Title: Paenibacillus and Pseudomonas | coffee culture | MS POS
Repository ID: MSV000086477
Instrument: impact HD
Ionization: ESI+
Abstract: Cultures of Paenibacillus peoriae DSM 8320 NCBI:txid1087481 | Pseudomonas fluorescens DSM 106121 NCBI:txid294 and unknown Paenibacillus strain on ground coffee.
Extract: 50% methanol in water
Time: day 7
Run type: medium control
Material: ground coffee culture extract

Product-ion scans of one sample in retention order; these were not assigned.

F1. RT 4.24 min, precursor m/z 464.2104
118.0252,4
136.0397,8
165.0241,5
182.0530,4
187.0576,100
188.0597,13
190.0562,4
193.1056,15
221.1026,14
246.1275,5
255.1275,13
349.1976,4
351.2130,4
439.2173,5
462.1791,4
462.2162,4
462.2406,4
462.2869,5
464.2109,29

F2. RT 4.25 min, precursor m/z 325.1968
80.9855,10
82.0165,6
95.0026,7
110.0193,5
136.0734,12
137.0219,7
138.0911,100
139.0943,15
157.0375,5
160.0418,7
166.1271,5
174.0617,8
200.0402,6
214.0592,5
216.0766,9
218.0570,6
225.0781,6
229.0746,6
238.0667,5
240.0806,6
251.1886,21
254.0941,6
255.0467,6
255.0900,7
266.0997,10
280.1226,6
281.1082,6
283.0724,6
295.0788,7
295.1800,6
296.1067,8
297.2008,43
298.2058,7
310.1254,8
323.1224,7
323.1649,9

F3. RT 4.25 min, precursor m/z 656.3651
70.0125,11
80.9859,13
86.0484,21
120.0414,10
140.1067,7
141.0717,8
154.0898,12
157.1007,8
159.0603,9
163.0061,7
170.0877,7
171.1193,20
183.1200,9
195.0597,12
211.1202,8
221.1040,7
229.1318,100
230.1362,11
281.1317,51
282.1348,15
284.1076,7
305.1674,9
332.2089,11
334.2177,9
336.2376,9
367.1692,7
368.1687,7
395.1617,8
542.2895,29
543.2933,9
653.2839,22
653.3381,16
654.2299,17
654.2746,17
654.3061,24
654.3500,25

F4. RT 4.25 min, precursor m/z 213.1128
105.0293,5
115.0130,9
121.0356,22
122.0441,100
123.0464,9
128.0199,8
131.0275,5
141.0326,8
142.0403,6
143.0391,8
144.0448,9
145.0303,5
151.0384,5
152.0324,5
155.0319,6
156.0279,6
156.0448,10
157.0423,6
160.0373,9
168.0437,9
169.0423,16
170.0471,6
172.0476,7
173.0554,6
174.0602,7
182.0515,6
184.0462,8
185.0408,6
185.0797,5
193.0477,10
196.0712,7
198.0588,12
198.0899,5
199.0754,6
211.0654,11
213.1140,13

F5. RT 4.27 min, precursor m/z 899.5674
86.0489,14
136.0388,3
155.0474,4
216.0785,6
241.1322,16
319.1622,5
320.1450,39
321.1488,7
326.2289,14
327.2290,3
347.1289,4
354.2269,100
355.2305,22
356.2313,4
397.1746,3
418.2266,3
433.2368,8
434.2422,3
467.3172,85
468.2180,10
468.3204,24
469.3232,5
580.4053,27
581.2980,7
581.4087,8
650.3302,3
652.3356,4
896.5051,4
897.5016,4

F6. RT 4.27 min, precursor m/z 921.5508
86.0487,3
120.0400,2
136.0398,2
154.0890,2
183.1195,2
211.1174,2
226.0950,3
229.1309,1
267.1896,2
309.1642,3
311.1805,2
320.1451,3
321.1468,3
341.2332,3
354.2238,4
355.2316,2
408.2401,2
467.3142,2
468.3202,2
476.2609,2
491.2831,2
520.2807,2
590.3528,2
592.3566,1
593.3328,1
607.3094,5
661.4036,1
679.4087,2
774.4762,5
775.4794,3
918.3827,2
918.4283,2
918.5074,6
919.3735,1
919.5084,10
921.5519,100

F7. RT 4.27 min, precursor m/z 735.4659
86.0485,5
120.0418,3
183.1199,3
195.0592,3
211.1176,3
228.1468,4
229.1315,10
233.1062,3
324.1729,3
334.2206,2
359.1548,3
437.2660,2
509.2898,2
620.3606,10
621.3679,3
622.3768,15
623.3814,6
691.4485,2
732.3020,3
732.4202,3
733.2792,4
733.3463,6
733.4515,71
735.4659,100

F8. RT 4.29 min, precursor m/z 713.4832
86.0475,19
120.0419,17
173.0984,12
183.0833,17
186.1206,23
195.0574,11
198.1210,19
201.0968,17
245.1643,19
254.1277,16
272.1400,28
281.1661,20
297.1633,100
298.1651,16
299.1818,46
325.1385,15
334.2215,31
336.2356,12
352.2410,16
380.2417,34
381.2479,16
396.2387,62
397.2383,17
398.2567,42
399.2574,12
401.1923,13
404.2152,12
406.2274,14
467.2795,19
468.2858,17
469.2972,55
710.2778,16
710.3192,11
710.3643,13
711.3365,20
711.4147,16

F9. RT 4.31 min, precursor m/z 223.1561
80.9941,3
83.0132,5
109.0319,5
110.0046,11
111.0131,100
112.0171,4
122.0561,5
123.0477,3
124.0236,4
125.0348,4
134.0173,3
134.0588,5
137.0331,6
138.0424,23
142.0381,3
147.0283,4
151.0496,8
153.0679,69
153.1131,3
154.0714,7
156.0498,3
160.0456,3
162.0614,4
167.0876,6
168.0504,5
170.0502,3
180.0468,4
180.0949,14
181.1063,15
182.0536,3
183.0405,4
196.0739,4
198.0612,8
211.0751,4
221.0964,3
223.1549,25

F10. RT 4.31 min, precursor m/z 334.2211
105.0269,11
112.0697,9
126.9992,9
128.0044,8
137.0212,7
144.0458,8
149.0243,11
151.0468,10
167.0506,7
176.0731,11
178.1014,8
187.0591,9
190.0602,7
200.0779,10
201.0763,9
213.0433,9
217.0702,7
219.0871,19
226.0627,10
233.1018,8
245.1010,14
248.1040,10
250.0652,7
250.0955,8
252.0757,9
253.0724,8
253.1001,9
259.0990,7
305.0771,8
315.1376,8
316.0862,7
332.0827,8
332.1202,17
332.1582,13
332.2067,49
334.2213,100

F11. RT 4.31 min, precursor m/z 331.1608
105.0255,12
111.0403,11
112.0705,9
127.0005,45
137.0256,10
138.0929,9
139.0389,15
143.0482,9
149.0254,13
151.0436,16
152.0607,26
160.0812,10
173.0672,10
181.0615,14
181.1044,100
187.0619,9
189.0583,8
192.0799,9
200.0418,10
202.0511,13
217.0687,11
217.1048,12
219.0879,24
232.0853,9
233.1044,13
240.1131,9
244.1194,11
261.0934,12
285.1469,11
303.0982,9
312.1451,10
312.2558,16
316.1151,9
329.1092,14
329.1733,17
331.1645,14

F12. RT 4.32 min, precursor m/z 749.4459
72.0288,4
86.0489,10
96.0007,4
120.0415,2
157.0994,3
173.0614,3
183.1224,4
207.1222,5
211.1178,4
229.1292,4
235.1207,29
236.1220,4
239.1158,3
245.1663,3
324.2130,7
334.2225,4
335.2080,3
336.1816,3
352.2121,12
353.2139,4
411.2585,3
435.2459,3
464.2698,3
465.3010,6
466.3031,3
506.2947,5
523.2725,3
636.3587,11
637.3671,3
746.3099,5
746.3926,8
746.4662,4
747.3094,5
747.4039,8
747.4655,13
749.4518,100

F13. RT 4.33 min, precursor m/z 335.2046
80.9849,13
94.0193,8
95.0053,9
112.0702,7
149.0620,10
151.0446,13
163.0497,7
194.0853,11
202.0669,8
210.0679,9
218.0733,8
219.0862,46
226.1000,9
231.0419,9
233.1055,16
238.0941,7
245.1079,9
247.0674,8
252.0792,8
255.0973,8
262.0954,9
265.0843,10
268.0779,7
277.0910,7
290.1000,13
291.1256,7
292.0866,9
293.0836,10
295.1049,12
308.1046,7
317.0924,8
320.1149,8
333.0665,7
333.1108,11
333.1602,14
335.2057,100

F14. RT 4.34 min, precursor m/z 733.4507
86.0490,6
120.0411,9
183.1170,3
198.1195,3
199.1539,3
211.1158,3
217.1097,3
229.1294,5
263.1227,2
272.1395,2
295.1434,3
297.1603,2
298.1675,3
299.1753,2
335.2057,10
366.2114,3
380.2405,3
413.2408,4
414.2392,3
418.1573,3
418.2271,3
419.1399,4
419.2117,3
420.1475,3
421.1972,3
423.1735,3
574.3617,2
620.3675,11
621.3680,4
622.3708,5
730.2926,4
730.4122,5
730.4847,6
731.3670,6
731.4728,20
733.4513,100

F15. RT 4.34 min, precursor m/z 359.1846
82.0168,6
121.0607,6
138.0913,100
139.0945,5
172.0809,7
285.1796,15
331.1880,55
332.1904,11

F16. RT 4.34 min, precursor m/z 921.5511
86.0492,2
136.0391,1
211.1906,9
223.1938,4
267.1878,27
268.1903,3
309.1639,3
320.1456,7
321.1470,2
354.2228,2
355.2318,2
380.2780,2
394.2268,2
408.2454,2
412.2339,5
433.2405,2
467.3182,3
468.3213,2
483.2773,5
491.2785,4
493.3702,7
507.2749,2
509.2951,2
590.3537,3
596.3640,2
606.4578,5
607.3102,3
612.3348,4
679.4034,2
774.4797,5
775.4782,2
918.4572,2
918.5145,2
919.3809,1
919.4970,3
921.5503,100

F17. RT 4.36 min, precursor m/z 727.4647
72.0294,13
74.0092,4
86.0493,6
157.1001,10
171.0822,4
185.0995,10
201.0959,3
245.1644,9
285.1636,4
295.1484,22
296.1526,4
313.1605,50
314.1639,9
316.2064,3
366.2267,6
384.2405,12
394.2244,69
395.2279,16
412.2355,100
413.2393,24
414.2438,3
483.2769,74
484.2798,19
485.2818,4
596.3661,6

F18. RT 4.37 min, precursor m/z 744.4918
72.0292,8
86.0494,4
157.1007,8
185.0995,15
245.1635,9
295.1481,13
296.1515,3
313.1607,34
314.1633,7
316.2111,6
366.2234,6
384.2393,12
394.2239,52
395.2252,12
412.2358,99
413.2390,19
414.2425,5
483.2765,100
484.2801,30
485.2819,5
523.2708,7
590.3508,8
596.3646,17
597.3685,6
618.3534,4
636.3601,46
637.3635,5
705.4203,6
742.4147,3

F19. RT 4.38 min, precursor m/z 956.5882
86.0492,3
226.0973,2
277.1361,2
297.1624,3
299.1814,2
310.1965,2
320.1462,5
327.2179,2
338.1932,3
339.2002,2
352.2476,3
377.1719,4
409.2248,2
410.2559,3
411.2579,2
412.2414,2
412.2752,2
438.2733,2
440.3028,2
465.3374,3
483.2772,3
520.3148,3
521.3159,4
522.3162,3
523.3489,4
578.4241,2
620.3829,2
646.3793,11
647.3813,3
843.5016,2
952.5671,8
953.5644,12
954.4360,3
954.5153,5
954.5579,4
956.5906,100

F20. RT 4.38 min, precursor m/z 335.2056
80.9839,33
91.0072,44
95.0040,37
105.0250,20
112.0698,28
120.0405,18
122.0209,22
147.0469,19
150.0921,18
152.1066,26
160.0063,21
175.0436,20
197.0776,19
226.0638,17
228.0732,19
232.0866,18
238.0575,21
253.0828,19
254.1038,36
255.0668,22
268.0814,19
276.0921,23
277.0923,19
291.0883,38
292.0873,23
292.1191,21
293.0814,17
296.1179,20
305.0990,18
309.2040,27
311.2185,20
316.1394,17
318.1136,21
333.1516,29
333.2096,22
335.2054,100

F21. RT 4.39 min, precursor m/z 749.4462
86.0484,1
229.1317,1
235.1202,1
338.2522,1
394.2216,1
398.2333,1
412.2364,1
413.2403,1
414.2407,1
437.1925,1
437.2646,1
484.2813,1
485.2870,1
523.2708,3
524.2721,1
538.3170,1
590.3541,2
591.3522,1
592.3309,1
593.3344,1
618.3494,1
619.3481,1
636.3595,16
637.3620,4
638.3636,1
640.3256,1
705.4195,2
706.4250,1
731.4365,1
745.4672,1
746.3411,1
746.3855,1
746.4728,2
747.3453,1
747.4534,1
749.4468,100

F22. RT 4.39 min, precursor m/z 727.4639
72.0294,12
74.0093,4
86.0486,6
136.0379,4
157.1000,10
171.0832,5
173.0974,4
185.0991,10
245.1648,12
285.1635,5
295.1481,22
296.1522,5
297.1640,4
313.1598,50
314.1631,8
316.2088,4
338.2515,5
366.2278,6
384.2409,11
388.2116,4
394.2244,72
395.2254,13
396.2348,3
398.2340,8
412.2357,100
413.2391,21
414.2419,5
416.2084,6
483.2764,73
484.2802,23
485.2845,4
596.3649,7

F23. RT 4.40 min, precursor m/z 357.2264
80.9846,8
81.0205,6
85.0180,10
86.0486,100
87.0522,10
95.0020,10
95.9999,6
107.0441,7
132.0644,30
136.0399,7
138.0914,71
151.0406,11
155.0691,6
184.0470,6
190.0554,7
197.0684,6
198.1215,19
200.0848,6
202.0601,7
203.0389,7
211.0631,7
229.0732,6
229.1088,8
239.0722,6
242.0707,11
244.0735,7
257.1099,8
259.1266,7
270.0822,7
271.1253,6
284.1057,8
285.1764,10
310.1402,7
331.1888,19
355.1517,10
355.1930,9

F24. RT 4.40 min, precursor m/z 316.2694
67.0019,22
69.0171,16
79.0049,18
81.0210,67
83.0375,58
85.0537,20
91.0087,25
93.0224,36
95.0395,90
96.0423,12
97.0571,28
105.0268,23
107.0434,38
109.0583,100
111.0392,14
111.0753,17
114.0510,16
119.0454,30
121.0612,42
123.0771,37
133.0634,50
135.0789,24
137.0595,24
137.0950,21
141.0902,20
147.0808,39
149.0984,17
151.0774,13
155.0727,22
155.1087,23
161.0998,24
163.1168,25
175.1166,18
245.2050,36
253.2311,16
263.2174,20

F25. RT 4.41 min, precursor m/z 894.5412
86.0483,1
155.0468,1
320.1447,2
321.1498,1
327.2130,3
328.2152,1
354.2229,1
398.2304,1
408.2372,1
440.3059,2
441.3088,2
465.2627,1
467.3183,1
483.2744,1
554.4016,1
564.3431,1
575.3427,5
576.3418,3
577.3480,1
635.3737,1
747.4656,6
748.4660,2
749.4791,1
891.4471,1
892.3785,1
892.4426,1
892.5294,1
894.5403,100

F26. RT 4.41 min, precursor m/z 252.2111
67.0019,14
69.0174,16
79.0050,29
81.0214,100
82.0243,11
83.0382,25
84.0354,10
86.0119,9
91.0075,27
93.0236,18
95.0402,95
97.0565,16
98.0524,8
100.0313,11
105.0259,34
107.0433,20
109.0591,42
117.0289,12
118.0254,8
119.0442,21
121.0608,12
123.0406,11
123.0787,16
126.0538,13
133.0638,33
134.0653,9
137.0637,11
147.0842,16
148.0393,10
149.1025,15
153.0960,8
168.0439,9
180.0555,8
196.0511,8
210.0653,12
217.1720,21

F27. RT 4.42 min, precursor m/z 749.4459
86.0492,1
195.0583,1
229.1333,1
297.1684,1
324.1749,1
338.2535,1
350.2294,1
395.2263,1
398.2323,1
412.2371,1
413.2380,1
416.2087,1
437.2629,1
477.2589,1
478.2813,1
485.2776,1
487.2482,1
507.2787,1
523.2731,3
524.2769,1
538.3165,1
590.3525,2
591.3689,1
592.3263,1
618.3466,1
636.3591,15
637.3619,5
638.3620,1
705.4188,2
706.4162,1
731.4340,1
746.2964,1
746.4548,2
747.3804,1
747.4234,1
749.4468,100

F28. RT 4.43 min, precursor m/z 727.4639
72.0300,11
74.0087,4
86.0492,8
136.0384,6
157.1001,9
171.0810,4
185.0995,14
245.1630,10
272.1402,4
285.1653,4
295.1491,21
311.2133,4
313.1601,51
314.1628,12
316.2075,4
366.2269,7
384.2385,14
388.2178,4
394.2238,72
395.2282,14
396.2327,3
412.2359,100
413.2382,22
414.2380,5
416.2079,6
424.3068,4
483.2767,77
484.2784,22
485.2806,5
487.2503,5
596.3625,6
725.3619,4
725.4013,4

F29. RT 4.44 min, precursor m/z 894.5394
86.0494,3
120.0415,2
136.0408,2
216.0780,2
226.0984,1
229.1301,2
311.1424,2
320.1447,4
325.1960,1
327.2141,3
328.2158,1
338.1984,1
354.2261,3
394.2269,1
440.2980,2
441.3131,2
465.2679,2
467.3164,2
477.2674,2
478.2816,1
483.2741,1
510.2510,1
521.2591,1
553.3932,1
554.4085,1
575.3422,2
576.3422,1
581.3021,2
652.3367,2
747.4644,4
748.4646,2
891.3599,1
891.4246,1
891.4891,2
892.5154,7
894.5385,100

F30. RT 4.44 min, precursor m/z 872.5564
86.0489,13
155.0475,6
211.1197,3
214.1189,7
227.1535,4
299.2177,4
319.1640,3
320.1447,47
321.1483,9
325.2000,4
327.2133,100
328.2168,20
433.2375,9
438.2881,4
440.3051,99
441.3079,28
442.3093,4
553.3957,23
554.3978,10
869.4724,3
870.4807,4

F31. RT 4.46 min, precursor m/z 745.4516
313.1602,1
336.2372,1
338.2535,1
394.2217,1
412.2336,2
483.2767,2
484.2812,1
534.3227,1
545.3654,1
636.3570,1
688.4282,2
689.4355,1
745.4515,100

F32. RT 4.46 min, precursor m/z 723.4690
86.0488,39
173.0611,44
174.0642,4
286.1585,9
297.1996,15
298.2052,3
313.1611,3
325.1977,100
326.2011,19
338.2542,4
394.2246,3
410.2938,4
412.2341,5
438.2893,78
439.2919,20
483.2766,4
551.3788,9
552.3811,3

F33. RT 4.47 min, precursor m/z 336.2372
80.9856,7
108.0026,3
124.0372,3
152.1095,3
153.1127,3
171.0599,3
172.0815,2
175.0468,2
178.0934,2
194.0880,24
206.0562,3
208.1048,16
214.0653,3
226.0685,3
246.0800,3
254.0994,5
255.0790,3
264.0780,3
265.0905,2
265.2059,3
266.0583,3
269.0776,3
270.0903,3
280.0791,2
281.1192,2
292.0732,3
292.1158,2
293.0993,3
309.1125,3
311.2187,3
319.1080,3
320.1076,3
334.0959,4
334.1254,9
334.2201,20
336.2381,100

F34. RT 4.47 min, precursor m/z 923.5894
196.0688,10
201.0962,6
245.1646,5
272.1414,11
281.1676,20
282.1657,5
295.1836,3
309.1649,61
310.1676,11
320.1437,4
371.2188,4
380.2427,10
385.2355,5
394.2587,4
408.2401,54
409.2431,15
465.2661,4
491.2830,85
492.2852,23
493.2940,5
509.2939,50
510.2961,13
516.3350,5
576.3764,4
590.3548,100
591.3574,34
592.3611,7
608.3666,40
609.3685,13
665.4242,4
679.4058,79
680.4095,30
681.4079,7
792.4932,13
793.4968,6
921.5443,7

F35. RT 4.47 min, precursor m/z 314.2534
67.0012,18
69.0176,11
71.0341,10
79.0049,22
81.0209,55
83.0377,25
85.0531,10
91.0074,21
93.0236,24
95.0399,100
97.0193,11
97.0556,24
105.0261,25
107.0424,30
109.0588,77
111.0748,10
119.0443,21
121.0599,18
123.0426,9
123.0777,36
133.0636,33
135.0802,18
137.0589,11
137.0947,19
141.0913,27
147.0822,27
149.0978,13
151.0779,12
155.0723,9
155.1092,33
161.1005,17
165.0953,11
175.1170,10
245.2041,22
253.2321,15
263.2170,13

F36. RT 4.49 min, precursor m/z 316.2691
67.0011,24
69.0180,12
79.0048,22
81.0212,68
83.0372,25
85.0524,17
91.0087,11
93.0234,24
95.0397,100
97.0179,9
97.0559,22
100.0314,8
105.0259,19
107.0423,35
109.0215,8
109.0589,70
110.0622,11
119.0452,21
121.0613,28
123.0778,23
133.0637,42
135.0798,22
137.0590,15
137.0969,16
141.0907,20
147.0819,34
149.0269,12
149.0991,11
151.0773,15
155.0737,15
155.1101,24
161.1003,22
183.1447,9
245.2043,17
253.2320,9
263.2178,16

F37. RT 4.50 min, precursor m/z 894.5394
86.0492,1
239.1538,1
320.1458,2
321.1467,1
327.2134,2
328.2192,1
352.2478,3
353.2509,1
433.2378,1
440.3061,2
441.3103,2
442.3111,1
465.3370,2
483.2763,1
553.3914,1
554.3980,1
576.3424,1
578.4296,1
584.3430,1
596.3708,1
747.4686,6
748.4682,2
749.4740,1
891.4922,1
892.4188,1
892.5240,2
894.5396,100

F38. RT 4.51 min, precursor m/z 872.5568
86.0487,14
155.0484,6
214.1198,8
227.1517,4
320.1458,47
321.1486,10
327.2141,100
328.2173,17
433.2382,8
438.2869,4
440.3052,83
441.3083,21
442.3128,3
553.3954,21
554.3973,7

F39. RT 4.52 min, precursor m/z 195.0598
83.0119,5
108.9967,4
110.0290,23
123.0032,10
138.0295,100
139.0327,6
195.0600,31

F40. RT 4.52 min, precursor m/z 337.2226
93.0229,1
136.0358,2
145.0271,1
150.0935,3
155.0216,1
157.0316,2
162.0593,1
180.0702,15
194.0869,10
195.0857,2
202.0960,2
207.1121,2
208.0807,1
211.0624,1
214.0576,1
215.0809,2
219.1645,1
226.0676,1
241.0927,2
254.0740,1
259.1000,3
260.1051,2
262.1013,2
263.1932,2
264.0849,1
279.0804,2
280.0786,1
282.1039,2
293.1471,1
295.1010,1
309.2030,9
311.2179,1
320.1435,1
335.1223,3
335.2187,2
337.2224,100
